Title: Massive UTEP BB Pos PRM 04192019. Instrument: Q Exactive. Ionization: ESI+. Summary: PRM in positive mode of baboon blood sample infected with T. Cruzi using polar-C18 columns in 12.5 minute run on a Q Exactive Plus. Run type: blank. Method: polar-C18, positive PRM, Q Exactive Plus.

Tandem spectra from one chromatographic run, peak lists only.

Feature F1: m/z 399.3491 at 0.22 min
264.8729 100
344.8110 85
208.8830 48
236.8780 38
342.8159 35
244.8863 33
336.8033 32
362.8229 30
318.7913 27
272.8809 27
226.8943 26
306.8334 25
343.8152 25
353.8048 25

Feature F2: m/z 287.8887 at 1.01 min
113.0601 100
264.8733 32
208.8832 32
237.9084 26
226.8937 20
236.8780 18
282.8835 9
84.9603 9
265.9035 8
254.8881 8
114.0635 7
69.0342 7
219.8979 6
246.8626 5

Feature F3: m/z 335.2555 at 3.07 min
335.2553 100
322.8878 10
275.2345 6
304.8773 5
292.8744 5
84.9602 5
248.8992 4
149.0233 3
78.0361 3
69.0702 3
83.0107 3
150.8761 3

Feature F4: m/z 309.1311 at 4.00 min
309.1309 100
59.0499 16
117.0912 3
57.0342 1
175.1328 1

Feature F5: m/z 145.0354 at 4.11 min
122.0195 100
121.9664 29
84.9603 25
118.0654 16
145.0355 15
98.0605 12
99.0445 8
140.0299 6
104.0089 5
100.1126 5
98.0970 5
103.9560 5
62.9299 4
70.0658 4

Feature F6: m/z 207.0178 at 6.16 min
115.9644 100
84.9603 62
125.9865 22
143.9970 20
73.0655 19
156.9906 18
133.9748 17
165.9914 16
184.0020 12
207.0179 9
167.0128 8
178.9909 8
153.9593 7
102.9706 7

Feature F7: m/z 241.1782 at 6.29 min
241.1773 100
81.0705 26
95.0860 24
69.0706 15
109.1016 14
223.1710 14
57.0707 13
107.0861 13
67.0548 13
135.1167 13
121.1013 10
222.0859 10
83.0859 10
177.9560 10

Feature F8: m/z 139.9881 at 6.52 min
116.9722 100
139.9881 27
98.9618 16
74.0971 13
57.9356 10
126.9677 3

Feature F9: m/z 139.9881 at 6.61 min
116.9722 100
139.9881 26
98.9618 17
74.0971 11
57.9356 10
126.9676 3

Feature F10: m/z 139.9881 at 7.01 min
116.9722 100
139.9881 30
98.9618 17
74.0971 12
57.9356 11

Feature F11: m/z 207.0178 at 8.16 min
115.9644 100
156.9907 26
165.9911 16
133.9748 16
207.0177 13
184.0018 11
73.0655 9
116.0531 4
84.9602 4
165.1137 4
116.9614 4
178.9910 3

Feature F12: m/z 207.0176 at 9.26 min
115.9644 100
156.9907 22
165.9910 14
133.9748 13
73.0654 12
184.0017 11
207.0177 10
165.1135 9
116.0532 5
116.9615 5
124.0870 4
148.0870 4

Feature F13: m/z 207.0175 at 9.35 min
115.9644 100
156.9907 23
165.9910 16
133.9748 14
73.0654 13
207.0176 13
165.1136 12
184.0018 11
116.0531 5
148.0870 5
116.9614 4
124.0873 4
166.0971 4
191.1433 3

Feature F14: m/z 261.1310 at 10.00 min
261.1310 100
58.0660 2
112.0873 2
110.0716 2
136.0869 2
109.0764 1
177.1134 1
111.0920 1
150.1024 1
124.0873 1
218.1409 1
151.0981 1
59.0612 1
138.1029 1

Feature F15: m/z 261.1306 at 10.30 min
261.1310 100
58.0659 2
112.0873 2
136.0867 2
110.0719 2
177.1134 2
124.0870 2
151.0976 1
111.0918 1
138.1027 1
109.0765 1
218.1397 1
95.0609 1
59.0613 1

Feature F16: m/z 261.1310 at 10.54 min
261.1311 100
58.0659 2
112.0873 2
177.1135 2
124.0870 2
110.0718 1
136.0871 1
218.1399 1
151.0976 1
109.0763 1
111.0917 1
202.1089 1
122.0715 1
138.1026 1

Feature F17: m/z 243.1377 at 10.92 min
202.1089 100
161.0823 69
220.1194 48
243.1363 28
107.9672 19
226.1803 15
179.0929 14
226.2161 10
203.1144 9
90.9773 7
120.0559 6
221.1225 5
200.0928 5
175.0979 5

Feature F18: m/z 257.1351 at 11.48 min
257.1361 100
58.0660 7
57.0706 6
120.9878 6
88.0762 5
175.0984 5
215.1036 5
214.1087 4
95.0860 4
216.1280 4
174.0774 4
71.0862 4
230.2480 4
81.0454 4

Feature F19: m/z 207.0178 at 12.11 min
115.9645 100
165.9912 15
156.9908 11
184.0018 11
133.9749 8
207.0178 5
165.1138 5
116.9613 3

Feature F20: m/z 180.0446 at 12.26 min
111.9687 100
56.9656 59
116.9722 54
139.9880 46
139.9634 41
97.9918 36
155.9748 31
157.9739 22
70.9424 20
129.9791 18
152.9950 18
139.9241 17
128.9510 16
113.9640 14

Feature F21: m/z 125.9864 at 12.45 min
84.9602 100
67.9356 13
102.9707 12
102.9487 9
85.9460 8
81.0453 5
125.9864 5
103.9565 4
84.9382 4
117.9355 3
118.9433 3

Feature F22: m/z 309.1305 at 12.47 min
309.1309 100
257.8766 17
285.8712 6
84.9602 5
280.8930 5
113.9640 4
256.8821 3
141.9588 3
239.8659 2
201.8864 2
255.8838 2
244.8868 2
258.8780 2
284.8766 2
